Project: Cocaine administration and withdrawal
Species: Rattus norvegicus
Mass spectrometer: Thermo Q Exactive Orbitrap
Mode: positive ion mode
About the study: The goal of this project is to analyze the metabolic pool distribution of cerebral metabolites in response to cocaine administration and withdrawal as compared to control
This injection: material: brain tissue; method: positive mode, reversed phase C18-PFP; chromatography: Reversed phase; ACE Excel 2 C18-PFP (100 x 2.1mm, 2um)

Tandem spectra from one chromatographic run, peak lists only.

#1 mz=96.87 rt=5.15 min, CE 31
# mz	Abundance [%]
55.22	93
69.16	100
71.15	8
79.17	58

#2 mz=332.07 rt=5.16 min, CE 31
# mz	Abundance [%]
297.12	100

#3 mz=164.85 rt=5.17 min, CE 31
# mz	Abundance [%]
132.03	9
133.11	100

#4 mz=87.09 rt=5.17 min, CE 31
# mz	Abundance [%]
55.08	100
57.15	11
69.11	62

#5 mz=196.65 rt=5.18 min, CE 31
# mz	Abundance [%]
81.06	4
83.26	3
85.11	10
95.19	9
97.20	7
109.19	13
113.11	8
119.14	5
122.93	17
125.03	7
135.26	3
137.09	18
138.17	9
139.16	5
140.09	3
141.17	12
147.07	7
150.09	13
151.08	16
151.97	11
153.07	8
154.15	18
155.23	5
161.18	6
163.95	89
165.05	23
166.08	4
167.05	32
168.05	13
169.16	21
178.05	64
179.10	100
181.07	6
182.02	4
183.00	5

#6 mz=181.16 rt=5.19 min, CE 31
# mz	Abundance [%]
116.15	10
132.34	4
133.16	62
134.13	100
135.12	22
148.91	7
162.06	4
163.05	6

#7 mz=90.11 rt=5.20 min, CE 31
# mz	Abundance [%]
58.16	3
60.36	10
61.77	90
72.13	100
73.29	3

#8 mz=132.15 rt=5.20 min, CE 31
# mz	Abundance [%]
86.11	100
89.06	3

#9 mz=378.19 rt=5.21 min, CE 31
# mz	Abundance [%]
144.94	27
216.69	16
288.38	5
288.98	28
360.87	100

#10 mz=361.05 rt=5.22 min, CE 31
# mz	Abundance [%]
172.99	24
191.24	24
219.12	20
247.92	28
248.85	26
253.12	18
258.16	16
259.28	23
279.44	21
281.39	17
298.11	30
299.12	25
303.07	19
313.88	51
315.04	58
316.08	29
317.02	31
318.03	18
319.73	20
325.43	32
327.69	29
328.45	28
329.54	98
330.47	21
333.30	60
338.64	28
341.46	30
342.17	39
343.49	86
344.26	39
345.12	23
346.04	21
346.99	43
348.47	25
355.45	26
361.09	100

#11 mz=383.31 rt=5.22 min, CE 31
# mz	Abundance [%]
225.30	4
240.14	5
246.33	5
275.95	7
293.55	26
297.88	3
308.03	17
310.83	19
311.63	25
324.38	4
325.09	15
351.09	27
352.01	14
355.82	4
364.61	66
365.36	22
366.61	4
373.21	15
383.11	100

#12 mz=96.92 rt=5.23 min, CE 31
# mz	Abundance [%]
55.16	100
69.14	76
79.03	8
97.11	28

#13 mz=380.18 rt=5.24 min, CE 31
# mz	Abundance [%]
144.96	15
146.06	8
216.75	8
217.72	9
289.20	11
289.96	27
361.41	32
362.02	100
363.08	5

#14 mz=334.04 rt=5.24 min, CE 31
# mz	Abundance [%]
158.23	17
209.21	21
211.09	14
225.10	24
229.03	28
248.49	12
249.33	17
256.93	27
263.30	20
264.14	15
272.15	14
273.09	44
276.83	24
279.16	20
287.04	30
288.09	17
290.00	23
290.91	23
296.56	14
297.39	26
298.30	49
301.16	80
302.17	24
302.97	21
304.06	16
305.38	28
306.17	21
307.18	20
311.32	15
312.32	15
315.22	100
316.23	46
317.19	36
318.02	27
318.83	21
334.34	27

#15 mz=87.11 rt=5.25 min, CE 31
# mz	Abundance [%]
55.10	100
57.10	10
69.11	92

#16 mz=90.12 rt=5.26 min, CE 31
# mz	Abundance [%]
61.30	31
62.00	54
72.04	100
73.03	3

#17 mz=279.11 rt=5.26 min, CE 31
# mz	Abundance [%]
149.08	29
204.30	11
204.93	100

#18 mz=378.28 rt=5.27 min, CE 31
# mz	Abundance [%]
144.93	25
216.75	16
288.98	29
360.90	100

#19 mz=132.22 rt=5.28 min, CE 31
# mz	Abundance [%]
86.10	100

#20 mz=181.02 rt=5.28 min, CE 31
# mz	Abundance [%]
116.05	5
133.15	63
134.12	100
135.09	21
162.02	4
163.09	5

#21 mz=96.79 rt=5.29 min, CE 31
# mz	Abundance [%]
55.14	100
68.18	9
69.14	31
79.11	47

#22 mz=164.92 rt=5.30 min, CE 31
# mz	Abundance [%]
118.10	4
131.96	36
132.97	100
134.03	10
137.09	3

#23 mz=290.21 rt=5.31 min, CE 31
# mz	Abundance [%]
182.15	4
215.06	6
227.99	6
229.06	7
233.14	4
242.97	4
244.00	7
247.07	4
255.18	5
257.03	8
257.98	4
259.10	4
271.21	11
272.48	24
273.18	100

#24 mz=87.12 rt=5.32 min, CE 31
# mz	Abundance [%]
55.16	100
56.62	4
57.27	11
69.15	68

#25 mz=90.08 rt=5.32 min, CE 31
# mz	Abundance [%]
58.15	4
61.03	25
62.00	53
72.05	100
90.16	5

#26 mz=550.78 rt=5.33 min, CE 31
# mz	Abundance [%]
296.39	1
298.37	23
299.41	3
495.41	1
517.51	1
519.40	1
531.33	1
532.50	1
550.74	100

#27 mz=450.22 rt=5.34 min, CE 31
# mz	Abundance [%]
144.42	4
145.04	19
216.78	14
288.90	43
361.09	7
432.32	10
432.96	100

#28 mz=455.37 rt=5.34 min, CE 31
# mz	Abundance [%]
142.85	3
147.16	6
238.25	3
278.21	3
290.64	4
310.51	8
313.46	4
324.23	4
327.14	6
382.57	5
383.44	9
384.32	5
397.06	4
408.06	5
409.09	3
410.40	5
423.58	10
431.04	5
437.03	100
438.39	10
443.05	12
445.41	10
455.67	17

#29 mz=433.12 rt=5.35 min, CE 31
# mz	Abundance [%]
142.14	10
144.94	54
215.75	9
216.57	19
250.51	8
268.88	12
271.26	14
275.80	13
289.03	36
307.28	21
331.12	30
335.35	10
345.46	11
355.91	13
357.95	11
359.05	26
360.28	9
365.62	8
372.90	54
387.09	32
388.09	26
390.20	10
390.89	37
396.63	9
399.21	19
400.27	22
401.36	100
402.88	21
403.89	26
412.94	16
413.93	24
415.06	89
417.46	28
418.84	36
420.63	9
433.08	11

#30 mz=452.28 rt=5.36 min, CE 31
# mz	Abundance [%]
145.00	9
145.98	4
216.74	6
217.76	5
289.13	18
290.01	21
361.97	7
433.41	19
434.07	100
435.06	5

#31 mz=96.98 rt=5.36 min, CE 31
# mz	Abundance [%]
55.33	56
79.13	91
97.14	100

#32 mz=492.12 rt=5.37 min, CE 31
# mz	Abundance [%]
171.17	13
232.30	14
236.89	10
243.02	15
254.11	16
265.37	14
289.26	14
347.32	13
371.18	13
377.79	14
381.24	70
415.43	20
417.35	15
419.30	26
426.92	53
431.31	13
432.41	14
439.20	17
443.49	12
444.91	13
448.39	23
453.87	12
457.09	12
458.86	100
459.99	32
461.18	33
462.92	14
469.93	10
472.80	26
473.83	63
474.62	54
476.36	17
478.93	11
479.67	14
482.22	35
483.13	29

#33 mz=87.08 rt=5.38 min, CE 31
# mz	Abundance [%]
55.07	100
57.08	9
69.15	63

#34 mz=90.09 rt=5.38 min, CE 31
# mz	Abundance [%]
57.12	3
61.06	22
61.94	61
72.10	100

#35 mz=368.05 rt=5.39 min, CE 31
# mz	Abundance [%]
145.16	8
159.09	10
173.12	7
213.07	7
241.30	10
253.11	5
255.11	7
259.30	7
279.03	7
283.08	15
293.17	6
296.41	5
298.87	7
305.34	9
307.16	14
308.31	8
309.12	14
311.42	7
312.28	6
313.29	6
321.10	33
323.25	8
324.89	11
327.14	7
331.20	10
335.22	100
336.05	10
336.98	12
337.99	11
339.00	21
340.42	5
341.26	5
349.23	49
350.44	27
351.24	16
368.38	15

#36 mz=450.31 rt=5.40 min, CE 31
# mz	Abundance [%]
144.43	4
145.06	19
216.72	15
288.91	42
360.98	9
432.40	15
433.01	100

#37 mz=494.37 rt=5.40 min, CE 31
# mz	Abundance [%]
184.15	34
439.28	4
476.35	100

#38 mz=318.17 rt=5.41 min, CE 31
# mz	Abundance [%]
161.06	17
175.16	23
189.09	23
203.13	24
205.24	20
215.22	16
216.21	15
217.20	21
227.22	14
229.28	18
231.23	19
243.11	22
245.25	17
247.26	13
257.01	41
258.84	74
259.46	15
261.14	48
267.36	15
269.30	18
271.09	60
271.94	14
273.04	37
274.39	14
275.02	33
282.99	39
285.07	87
286.02	17
287.07	58
289.08	58
291.02	31
297.10	14
299.22	100
300.17	45
301.04	57
303.11	34

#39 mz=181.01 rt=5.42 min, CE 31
# mz	Abundance [%]
132.34	4
133.14	62
134.13	100
135.11	18
149.00	5
162.08	4
163.11	6

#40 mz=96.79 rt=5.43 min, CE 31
# mz	Abundance [%]
55.08	48
69.17	100
79.20	10
89.48	17
